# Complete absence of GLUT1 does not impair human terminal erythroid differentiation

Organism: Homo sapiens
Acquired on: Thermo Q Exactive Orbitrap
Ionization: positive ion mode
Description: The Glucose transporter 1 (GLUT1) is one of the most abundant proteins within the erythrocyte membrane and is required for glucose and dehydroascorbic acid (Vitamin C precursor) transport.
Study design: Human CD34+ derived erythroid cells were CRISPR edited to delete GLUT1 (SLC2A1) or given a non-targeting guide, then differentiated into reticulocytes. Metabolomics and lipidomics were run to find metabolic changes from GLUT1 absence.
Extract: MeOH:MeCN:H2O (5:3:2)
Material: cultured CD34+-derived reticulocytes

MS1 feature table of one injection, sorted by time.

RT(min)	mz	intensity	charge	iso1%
0.56	179.9906	5.6e4	-	-
0.56	91.5053	5.4e4	-	-
0.56	102.1157	5.3e4	-	-
0.56	91.5430	5.1e4	-	-
0.56	103.1235	5.1e4	-	-
0.56	149.9528	4.7e4	-	-
0.56	65.0120	4.5e4	-	-
0.56	161.0294	4.5e4	-	-
0.56	219.9840	4.4e4	-	-
0.56	220.9810	4.4e4	-	-
0.56	80.5404	4.3e4	-	-
0.56	88.9909	4.3e4	-	-
0.56	286.9582	4.2e4	-	-
0.56	119.0142	4.1e4	-	-
0.56	141.0508	3.8e4	-	-
0.56	91.0065	3.8e4	-	-
0.56	159.0170	3.7e4	-	-
0.56	72.5304	3.7e4	-	-
0.56	89.1080	3.6e4	-	-
0.56	172.0454	3.6e4	-	-
0.56	209.9337	3.6e4	-	-
0.56	90.0091	3.4e4	-	-
0.56	195.6209	3.3e4	-	-
0.56	69.9839	3.2e4	-	-
0.56	144.9568	2.9e4	-	-
0.56	122.0715	2.7e4	-	-
0.56	235.9519	2.5e4	-	-
0.56	103.0508	1.6e4	-	-
0.57	72.0816	2.5e5	-	-
0.57	158.1652	1.1e5	-	-
0.57	70.0660	6.8e4	-	-
0.57	84.0563	5.4e4	-	-
0.57	215.2230	2.3e5	1	11
0.57	250.9497	1.9e5	-	-
0.57	268.9602	1.6e5	-	-
0.57	454.9115	1.3e5	-	-
0.57	99.0558	1.2e5	-	-
0.57	115.0869	8.2e4	-	-
0.57	147.1622	4.7e4	-	-
0.57	262.9143	3.4e4	-	-
0.58	884.8300	2.2e5	-	-
0.58	356.9053	1.7e5	-	-
0.58	628.8544	1.6e5	-	-
0.58	492.8802	1.5e5	-	-
0.58	560.8679	1.3e5	-	-
0.58	764.8289	1.3e5	-	-
0.58	304.8932	9.7e4	-	-
0.58	290.9157	9.2e4	-	-
0.58	478.9037	8.0e4	-	-
0.58	298.1871	7.7e4	-	-
0.58	658.8734	7.3e4	-	-
0.58	426.8900	6.7e4	-	-
0.58	179.0926	5.0e4	-	-
0.58	204.2201	5.0e4	-	-
0.58	231.2177	2.5e4	-	-
0.58	696.8417	1.4e5	-	-
0.58	327.0510	1.1e5	-	-
0.58	155.0790	1.0e5	-	-
0.58	169.0947	9.4e4	-	-
0.58	832.8166	8.9e4	-	-
0.58	900.8043	8.8e4	-	-
0.58	270.9775	7.1e4	-	-
0.58	767.8388	6.8e4	-	-
0.58	301.1408	5.9e4	-	-
0.59	736.8559	2.5e5	-	-
0.59	100.0398	2.2e5	-	-
0.59	110.0717	1.9e5	-	-
0.59	313.0356	1.5e5	-	-
0.59	336.0150	8.1e4	-	-
0.60	720.8370	1.9e5	-	-
0.60	726.8242	1.9e5	-	-
0.60	178.0586	1.7e5	-	-
0.60	396.8713	1.5e5	-	-
0.60	464.8594	1.3e5	-	-
0.60	413.2659	1.1e5	-	-
0.60	532.8475	9.3e4	-	-
0.60	192.9100	8.3e4	-	-
0.60	255.9779	1.7e5	-	-
0.61	302.8289	2.8e5	-	-
0.61	152.0682	2.1e5	-	-
0.61	246.8674	2.0e5	-	-
0.61	84.9120	1.7e5	-	-
0.61	304.8259	1.7e5	-	-
0.62	100.9174	1.5e5	-	-
0.62	177.0246	1.2e5	-	-
0.62	215.9645	1.0e5	-	-
0.62	348.7239	2.8e5	-	-
0.62	492.6482	2.7e5	-	-
0.62	257.9487	2.7e5	-	-
0.62	548.6088	2.7e5	-	-
0.62	176.1029	2.6e5	-	-
0.62	580.5576	2.6e5	-	-
0.62	520.6024	2.6e5	-	-
0.62	276.7886	2.6e5	-	-
0.62	246.1809	2.3e5	-	-
0.62	624.5390	2.3e5	-	-
0.62	172.8512	2.2e5	-	-
0.62	550.6063	2.1e5	-	-
0.62	800.4119	2.1e5	-	-
0.62	76.0401	2.1e5	-	-
